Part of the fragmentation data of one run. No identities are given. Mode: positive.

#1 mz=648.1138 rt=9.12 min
117.096	100
175.137	58
133.092	55
447.294	52
645.094	50
389.254	41
535.346	32
563.382	31
177.116	30
99.085	30
89.067	29
505.336	29
644.760	29
645.427	29
233.180	28
115.081	27
87.051	27
361.225	27
391.235	27
463.290	25
144.082	25
623.397	24

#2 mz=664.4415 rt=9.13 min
664.440	100
117.096	14
447.293	13
175.137	9
563.380	8
505.335	8
389.252	7
99.086	7
621.420	6
177.117	6
491.307	6
89.065	5
437.235	5
313.202	5
233.178	5
157.128	4
607.398	4
611.366	4
433.267	4
549.350	4
448.294	4
662.742	4

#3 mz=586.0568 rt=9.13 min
586.057	100
299.143	19
389.256	14
301.156	12
447.297	9
313.203	7
133.090	7
584.373	7
175.140	6
505.336	6
432.272	5
117.096	5
331.209	5
551.340	5
157.127	5
445.276	5
433.278	5
563.377	4
435.264	4
184.893	4
461.800	4
432.772	4

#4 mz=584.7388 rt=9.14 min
299.143	100
117.097	59
301.159	59
582.873	48
447.297	46
389.256	44
581.385	40
133.092	35
582.365	32
563.380	31
551.341	30
175.138	29
505.339	27
582.056	23
581.721	22
377.221	22
461.789	22
186.127	21
313.200	21
115.082	20
319.177	19
87.051	19

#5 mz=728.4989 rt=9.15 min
728.500	100
447.294	8
505.337	8
117.096	7
389.254	7
563.379	6
175.138	6
621.418	5
679.458	4
186.129	3
233.179	3
331.212	3
157.108	3
99.085	3
313.203	3
622.423	2
680.465	2
157.125	2
564.383	2
115.081	2
133.091	2
448.297	2

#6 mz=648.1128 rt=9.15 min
117.096	100
175.136	58
389.252	54
447.294	52
505.337	48
563.373	46
133.091	42
645.089	37
621.420	36
177.116	34
393.213	32
331.212	32
157.127	31
99.087	30
644.759	29
371.243	29
115.080	29
89.064	28
87.051	26
233.177	26
451.254	25
625.381	24

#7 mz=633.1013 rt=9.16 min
117.096	100
630.416	89
447.292	72
630.081	71
133.090	66
175.138	66
115.081	65
389.257	58
505.326	57
157.128	56
563.380	54
405.250	49
99.086	46
87.051	46
313.203	46
621.421	45
476.299	41
630.748	38
448.300	35
579.368	34
521.335	34
477.305	33

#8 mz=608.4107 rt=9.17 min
605.400	100
605.740	84
117.095	81
447.292	57
389.254	53
505.341	49
606.075	49
563.380	41
175.138	41
87.050	40
331.211	36
449.242	31
606.396	28
157.127	27
313.204	26
333.155	25
158.080	25
99.085	24
439.258	23
103.044	23
133.091	22
233.177	19

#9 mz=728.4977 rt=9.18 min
728.499	100
447.296	8
505.335	8
389.254	7
117.097	7
563.380	6
175.138	5
621.419	5
679.462	4
233.178	3
331.214	3
186.129	3
157.108	2
157.126	2
99.086	2
448.296	2
313.203	2
133.092	2
87.050	2
506.340	2
622.425	2
564.382	2

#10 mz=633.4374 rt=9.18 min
175.137	100
117.096	96
447.291	92
505.338	82
133.091	64
389.250	62
563.375	60
87.050	53
621.416	51
233.179	51
631.911	48
157.127	47
371.239	44
581.353	42
630.748	41
523.315	37
313.200	36
331.211	36
349.183	34
177.117	31
166.095	31
448.296	31

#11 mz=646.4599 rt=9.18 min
644.419	100
644.087	98
447.296	92
389.252	81
505.335	80
117.097	79
644.751	65
175.137	61
621.420	57
563.382	51
115.081	36
625.378	36
448.298	34
133.092	33
440.269	32
509.294	32
567.339	31
371.241	30
313.204	29
451.253	29
393.209	28
411.251	25

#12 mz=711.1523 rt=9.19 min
708.128	100
117.096	95
707.794	81
133.091	65
708.465	61
175.138	49
707.464	45
115.081	39
87.050	37
233.179	36
89.066	34
157.127	33
99.086	32
653.776	29
639.389	26
708.796	25
521.331	23
391.235	23
709.479	21
389.251	21
654.435	21
551.341	20

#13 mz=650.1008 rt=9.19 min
650.099	100
447.295	25
117.097	19
389.252	19
505.337	18
563.375	16
175.138	12
621.418	11
393.210	11
440.271	11
648.436	10
625.381	10
133.091	10
469.288	10
177.117	9
411.253	8
331.213	8
87.050	7
99.086	7
498.312	7
451.254	7
313.202	7

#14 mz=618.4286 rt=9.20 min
117.096	100
133.091	75
175.139	67
389.251	66
615.407	59
447.294	56
563.381	53
505.336	52
615.738	47
595.366	42
99.086	39
313.201	39
89.066	38
177.118	35
157.127	34
363.206	31
421.242	29
616.078	28
115.079	28
371.247	27
537.327	25
419.262	24

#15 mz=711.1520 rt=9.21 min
117.096	100
708.127	99
175.138	75
707.795	74
133.091	73
708.466	67
115.081	52
707.465	49
157.127	40
89.067	39
708.806	35
99.087	34
177.117	34
87.051	30
144.083	26
623.400	26
233.179	24
709.471	22
697.427	22
653.409	21
683.420	20
521.331	19

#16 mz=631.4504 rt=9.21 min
629.745	100
389.254	93
629.409	92
447.292	90
505.338	83
117.096	76
175.138	73
563.377	49
133.091	48
115.082	47
313.202	46
621.417	44
349.185	43
89.065	36
331.210	35
157.129	35
581.357	32
506.339	29
523.313	27
144.083	26
476.298	25
448.304	25

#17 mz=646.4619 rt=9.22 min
644.086	100
644.419	92
644.755	54
447.296	21
389.252	21
117.097	20
175.138	17
563.379	16
625.377	15
505.336	15
393.210	13
166.096	11
411.247	11
621.418	11
620.410	11
313.204	9
115.081	9
527.335	9
133.092	9
567.340	8
99.086	8
643.419	8

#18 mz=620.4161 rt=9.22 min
620.413	100
389.255	12
117.096	12
447.296	11
175.138	8
505.337	8
133.092	7
563.380	6
313.199	5
483.308	5
157.128	4
454.289	4
331.214	4
363.203	4
595.365	4
506.340	3
512.329	3
409.269	3
177.117	3
483.804	3
479.286	3
541.351	3

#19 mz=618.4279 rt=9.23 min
447.294	100
117.097	85
389.254	73
505.336	67
615.407	46
175.137	46
563.378	40
396.242	35
133.093	32
595.369	31
363.203	31
313.204	30
483.304	28
537.328	28
421.242	26
615.735	26
512.329	25
233.177	24
87.050	24
331.213	24
448.297	24
99.086	24

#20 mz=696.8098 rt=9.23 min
117.097	100
133.092	96
175.138	91
693.793	90
177.117	88
693.456	80
99.086	72
89.066	68
694.455	49
115.081	49
447.293	48
694.123	40
157.128	38
87.051	37
593.384	33
389.249	33
505.333	32
639.396	32
653.407	31
621.418	29
433.275	29
144.083	29

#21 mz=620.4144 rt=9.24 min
620.413	100
447.296	14
117.097	12
389.254	10
563.378	7
175.137	7
505.339	7
133.091	5
595.367	5
313.202	4
363.204	4
425.262	4
512.327	4
157.128	4
483.807	4
305.163	4
454.283	3
371.245	3
448.299	3
99.086	3
331.213	3
537.321	3

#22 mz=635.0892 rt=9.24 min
635.088	100
117.096	13
505.332	13
447.293	12
389.251	11
563.375	10
175.138	8
621.412	8
331.209	6
632.425	6
87.050	5
581.352	5
349.185	5
313.200	5
233.178	4
632.922	4
407.227	4
534.335	4
157.128	4
633.433	4
622.422	4
506.335	4

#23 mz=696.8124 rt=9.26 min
117.097	100
133.092	64
175.137	62
87.050	50
693.787	42
447.295	41
115.080	41
89.066	39
563.378	37
157.128	35
389.252	32
177.118	32
99.086	31
693.458	31
505.328	29
233.177	25
637.415	23
694.124	23
621.413	23
651.426	22
693.125	22
579.375	21

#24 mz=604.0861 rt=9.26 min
447.296	100
117.097	89
389.253	86
505.335	80
563.382	77
175.138	54
461.296	48
448.299	45
435.255	39
313.203	39
551.347	38
331.212	37
115.080	37
133.090	36
377.221	34
157.127	34
432.273	34
601.069	34
548.355	31
506.340	31
433.283	31
99.086	31

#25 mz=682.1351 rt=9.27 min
117.095	100
175.138	83
133.092	74
679.112	70
679.450	65
389.249	55
157.128	54
89.065	50
177.118	49
99.085	43
115.081	40
579.378	38
593.389	37
144.083	37
535.349	36
477.303	36
678.778	35
505.347	35
233.179	34
421.242	33
447.296	31
563.378	31

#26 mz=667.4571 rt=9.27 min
664.438	100
117.096	61
664.103	57
133.091	53
87.050	50
175.137	46
664.775	44
115.080	31
157.129	31
389.255	29
665.104	28
233.179	27
99.086	27
177.118	26
447.294	24
505.336	23
637.411	22
405.247	21
563.382	20
507.314	19
593.390	19
108.092	19

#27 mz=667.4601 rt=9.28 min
117.097	100
664.439	87
87.050	87
175.137	85
133.090	69
664.107	65
89.066	59
233.177	46
664.772	46
157.127	42
389.251	41
447.294	41
665.106	40
579.369	37
665.441	33
651.429	31
535.348	30
653.409	29
99.085	29
403.251	29
505.333	29
115.082	28

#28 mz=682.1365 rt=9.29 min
117.096	100
175.138	92
133.091	76
679.452	56
447.295	52
679.114	48
89.066	47
678.779	47
505.335	47
389.255	42
233.180	41
563.376	39
99.087	37
177.117	37
87.050	34
491.307	30
549.355	30
621.424	29
611.365	29
115.080	27
157.127	27
607.396	26

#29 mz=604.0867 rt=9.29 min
447.297	100
117.097	98
389.255	83
505.340	67
563.381	57
600.728	56
331.211	47
175.139	46
490.316	40
461.289	40
186.130	35
255.160	33
448.300	33
403.254	32
151.090	32
601.065	31
133.090	31
519.340	30
435.261	30
115.081	29
233.180	27
601.409	27

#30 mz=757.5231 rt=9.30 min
757.522	100
117.096	12
505.338	10
447.295	10
563.380	8
389.253	7
175.138	7
621.421	7
679.462	6
737.504	6
186.129	6
233.180	6
99.086	4
157.109	4
313.204	3
331.210	3
157.127	3
506.340	3
622.423	3
371.242	3
448.298	3
115.081	3

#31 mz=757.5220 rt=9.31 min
757.522	100
447.296	10
117.096	10
563.379	9
505.336	9
621.421	8
389.253	8
175.137	7
679.461	5
737.503	5
186.128	5
233.179	4
99.087	3
157.128	3
331.213	3
157.110	3
448.298	2
115.081	2
622.424	2
313.201	2
87.051	2
564.383	2

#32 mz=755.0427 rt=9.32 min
117.096	100
447.295	82
389.255	68
505.336	67
175.138	65
679.463	55
563.376	55
233.179	54
621.421	53
186.129	37
737.504	36
157.127	33
99.086	27
115.081	27
157.109	25
331.215	24
448.297	20
313.203	20
506.341	20
680.463	20
133.092	17
291.222	17

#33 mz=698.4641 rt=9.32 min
698.462	100
447.296	11
389.253	11
505.337	10
696.220	10
117.096	9
563.379	9
175.137	8
621.423	6
696.472	6
679.458	6
89.066	5
655.384	5
99.086	5
177.117	4
313.202	4
87.050	4
144.082	4
115.080	4
564.386	4
680.473	4
157.128	4

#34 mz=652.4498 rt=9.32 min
649.762	100
649.430	92
117.097	84
650.095	67
133.091	63
175.138	53
157.128	49
389.253	42
648.938	42
99.085	41
505.332	38
405.246	33
447.293	32
313.203	30
535.345	30
621.419	30
233.178	29
593.389	29
419.262	27
449.274	26
115.083	26
637.410	25

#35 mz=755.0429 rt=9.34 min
117.096	100
505.336	85
447.295	77
175.138	76
389.254	72
563.377	67
621.421	66
679.462	49
737.505	40
233.179	38
186.129	38
157.126	32
99.087	28
115.081	24
564.382	24
331.213	23
157.110	23
448.298	22
506.339	22
622.420	21
108.092	20
87.051	19

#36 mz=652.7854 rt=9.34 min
175.138	100
447.291	88
117.096	85
649.430	81
505.329	70
389.254	64
649.761	61
563.377	61
133.091	60
157.128	56
621.421	55
349.185	43
233.177	42
89.065	41
115.081	41
650.097	40
476.292	40
99.087	38
177.116	35
581.356	35
331.211	34
87.050	33

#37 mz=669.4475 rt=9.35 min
669.446	100
447.296	19
505.336	14
117.096	13
389.252	13
175.138	10
621.421	10
563.375	10
393.211	8
87.052	8
133.091	8
157.126	7
625.378	6
313.202	6
440.272	6
469.293	6
411.248	6
233.178	6
448.297	5
498.314	5
556.353	5
371.242	5

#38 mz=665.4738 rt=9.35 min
663.769	100
663.434	97
117.096	49
505.336	49
447.295	47
389.254	38
621.419	36
175.138	31
563.376	30
393.216	29
625.379	28
133.091	20
233.180	19
469.294	17
331.212	16
89.066	16
451.253	16
313.203	16
567.337	15
87.050	15
585.375	15
448.296	14

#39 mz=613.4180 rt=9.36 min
117.097	100
389.255	85
447.295	76
610.401	59
611.896	56
505.336	55
175.138	53
610.071	52
611.394	52
563.378	42
157.129	40
331.210	38
313.202	35
610.740	28
99.085	28
591.064	26
446.277	25
347.171	25
103.046	24
371.241	24
133.092	23
463.257	23

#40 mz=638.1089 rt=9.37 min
117.096	100
635.664	91
635.417	90
635.088	83
389.254	82
635.916	71
505.336	68
447.296	58
621.423	58
634.754	54
175.137	52
133.091	49
87.050	36
636.168	35
99.086	34
89.066	34
233.180	34
563.378	34
177.116	34
157.127	34
313.202	33
595.363	28

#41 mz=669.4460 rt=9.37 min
669.445	100
447.295	18
389.253	14
117.096	14
505.335	13
563.377	12
621.417	11
469.291	9
175.138	7
625.376	7
527.332	7
393.210	7
440.270	6
233.178	6
133.090	6
99.086	6
115.080	6
87.049	6
564.377	5
448.297	5
157.126	5
144.082	5

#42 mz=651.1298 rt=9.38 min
648.757	100
649.092	86
649.431	86
447.294	80
389.253	74
505.333	74
117.097	57
621.418	56
175.137	55
563.379	53
648.684	39
349.186	36
133.091	34
157.128	32
648.433	30
639.394	29
99.086	27
476.298	26
523.311	25
648.943	25
89.066	23
581.350	23

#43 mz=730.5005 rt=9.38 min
727.475	100
727.142	79
117.096	77
728.498	62
133.091	56
175.138	55
727.815	45
726.806	43
177.118	40
115.080	32
233.180	31
99.087	30
157.127	29
728.149	28
447.290	22
89.066	22
637.417	19
87.050	19
393.214	18
709.471	18
449.275	17
711.450	17

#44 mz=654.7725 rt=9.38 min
654.770	100
447.294	22
505.334	18
117.097	16
389.253	16
621.416	11
563.373	11
175.137	10
349.184	8
639.395	8
407.229	8
418.255	7
133.092	7
331.209	7
313.201	6
380.249	6
448.297	6
581.356	6
186.129	5
506.343	5
177.119	5
115.082	5

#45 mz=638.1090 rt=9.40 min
447.294	100
117.096	96
175.137	71
389.252	70
505.338	69
621.420	61
635.416	58
563.380	57
635.660	55
363.201	46
635.087	37
133.091	36
233.178	36
313.202	35
635.907	35
634.750	33
99.086	32
421.242	32
512.828	29
425.264	29
595.370	28
429.286	28

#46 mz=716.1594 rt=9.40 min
133.091	100
117.096	90
713.137	72
712.805	68
175.137	65
712.469	56
157.127	55
713.473	53
99.086	51
177.116	46
89.066	43
115.079	37
447.292	33
87.050	32
637.412	29
695.457	27
623.394	25
349.190	25
505.330	23
405.249	23
465.270	23
535.350	22

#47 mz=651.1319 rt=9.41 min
649.093	100
648.756	90
649.425	80
447.292	39
505.334	28
563.375	27
117.096	27
389.252	22
175.138	18
621.417	18
648.690	17
233.179	15
133.091	14
625.423	12
157.128	12
639.392	12
349.187	12
625.086	11
476.299	11
648.938	11
99.086	10
313.202	10

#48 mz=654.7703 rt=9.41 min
654.772	100
563.374	22
447.292	21
505.336	18
389.246	17
117.096	17
621.418	13
175.137	11
349.187	10
639.397	10
313.200	10
476.298	9
418.257	9
133.092	8
407.226	8
581.352	7
99.086	7
564.381	7
331.208	7
447.779	6
233.179	6
465.271	6

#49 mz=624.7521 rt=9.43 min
624.751	100
505.337	11
447.294	9
117.096	9
389.254	9
621.421	8
563.377	8
175.138	8
622.032	6
377.218	6
133.090	5
432.272	5
313.201	5
87.050	4
233.178	4
331.212	4
609.381	4
157.110	4
622.416	4
461.295	4
99.086	4
506.340	4

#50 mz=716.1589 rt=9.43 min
175.138	100
117.096	94
133.092	62
713.135	58
712.465	55
712.801	53
177.118	45
389.253	44
713.467	41
115.081	41
99.086	39
157.127	38
563.374	37
233.180	36
89.066	33
447.291	29
679.461	27
505.335	25
621.422	25
433.273	24
393.213	24
491.310	23

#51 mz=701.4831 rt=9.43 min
698.455	100
698.956	55
699.458	33
117.096	28
133.091	18
698.128	17
175.138	16
177.119	14
89.066	14
698.799	13
99.086	12
115.081	12
157.128	11
447.291	11
699.961	11
699.133	9
681.444	8
505.327	8
667.428	8
233.178	8
477.311	8
377.219	8

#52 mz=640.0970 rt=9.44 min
640.096	100
447.294	23
389.254	17
505.337	16
117.096	15
563.379	12
637.936	11
621.418	9
637.681	8
363.202	8
175.136	7
371.245	7
425.266	7
313.202	7
637.429	6
233.180	6
454.285	6
479.283	6
595.372	5
638.183	5
115.081	5
331.213	5

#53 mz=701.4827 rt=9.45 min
698.453	100
698.956	64
117.097	37
699.457	35
133.090	25
175.137	21
99.086	18
505.327	17
89.066	17
698.124	17
157.128	16
177.117	15
233.178	14
447.295	13
699.959	12
477.305	12
389.252	12
607.396	11
87.049	11
697.789	11
593.388	10
621.418	10

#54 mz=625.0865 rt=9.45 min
625.085	100
389.255	10
447.295	9
505.337	8
117.097	7
621.419	7
563.380	7
175.138	6
331.211	5
461.295	5
432.272	5
551.341	4
622.029	4
609.380	4
435.258	3
313.202	3
233.179	3
133.091	3
448.297	3
493.302	3
409.268	3
99.086	3

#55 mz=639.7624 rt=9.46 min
639.760	100
505.338	10
389.256	10
117.097	9
447.295	9
621.419	8
563.376	7
175.138	6
637.681	6
637.429	5
637.940	5
638.192	5
595.367	5
483.306	5
380.248	4
331.214	4
454.286	4
363.202	4
186.128	4
133.092	4
173.104	4
396.245	4

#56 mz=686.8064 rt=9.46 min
683.786	100
685.213	96
117.096	93
175.138	76
683.447	75
87.051	57
684.966	55
684.121	52
133.091	51
157.127	50
233.179	45
684.451	44
651.429	39
99.086	36
505.330	34
89.066	33
419.263	32
551.338	31
405.247	30
579.373	30
507.315	29
177.117	28

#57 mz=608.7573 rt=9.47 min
447.295	100
117.096	77
505.337	66
389.254	59
175.139	57
563.380	47
605.403	44
331.211	39
313.203	37
449.274	33
507.316	32
605.741	31
371.241	29
439.279	29
468.303	27
233.179	26
410.263	24
391.232	23
115.081	23
565.362	23
333.191	22
133.090	20

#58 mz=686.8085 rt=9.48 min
117.096	100
685.213	61
683.449	59
683.788	45
175.137	43
133.092	39
99.086	33
447.292	30
389.251	30
621.417	29
684.122	29
157.128	28
505.335	28
684.962	27
87.051	27
115.081	26
651.426	26
177.117	24
637.415	21
144.082	20
521.328	20
535.345	20

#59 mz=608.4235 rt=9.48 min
117.096	100
505.336	93
447.295	79
389.254	64
563.378	56
175.138	56
605.402	51
565.357	50
313.201	43
331.214	42
233.179	35
507.318	34
157.108	32
439.278	31
391.232	31
506.339	30
605.065	29
87.050	29
115.082	28
410.260	26
449.274	26
605.735	26

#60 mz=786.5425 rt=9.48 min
786.542	100
447.294	8
505.336	8
621.422	7
563.379	7
389.254	7
117.096	7
679.461	7
175.138	5
737.504	5
186.129	4
157.109	4
331.213	3
233.178	3
448.296	3
564.381	3
622.423	2
680.463	2
99.086	2
506.341	2
738.503	2
313.201	2

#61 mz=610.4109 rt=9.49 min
610.409	100
447.295	11
389.253	9
505.336	8
563.379	6
117.097	6
313.203	5
468.302	4
175.139	4
391.234	4
410.259	4
371.242	4
507.312	4
449.277	3
497.325	3
333.193	3
565.364	3
380.250	3
233.180	3
439.283	3
506.339	3
331.213	2

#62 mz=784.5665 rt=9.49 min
781.184	100
781.519	66
780.850	61
447.295	53
505.335	51
117.096	44
563.377	44
175.138	43
781.852	43
621.420	40
389.254	38
679.460	28
233.179	26
737.501	25
186.129	21
157.127	20
782.185	16
157.110	15
313.202	13
99.086	12
506.340	12
331.211	12

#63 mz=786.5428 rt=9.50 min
786.543	100
447.295	9
505.338	8
563.378	7
389.254	7
117.096	6
621.420	6
679.460	6
737.505	4
186.130	4
175.137	4
157.109	3
233.180	3
157.126	3
99.086	3
448.298	3
331.211	2
506.341	2
564.382	2
313.204	2
622.422	2
680.464	2

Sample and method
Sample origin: Mus musculus
Instrument: impact
Health: healthy
Time: day 35 post-infection
Infection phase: post
Treatment: uninfected control
Material: feces
Method: LC-MS C18 positive ESI, maXis Impact
Extract: 50% methanol
Latitude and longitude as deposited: 32.84 N, 117.26 W
Keywords: Chagas, fecal, Trypanosoma cruzi
MassIVE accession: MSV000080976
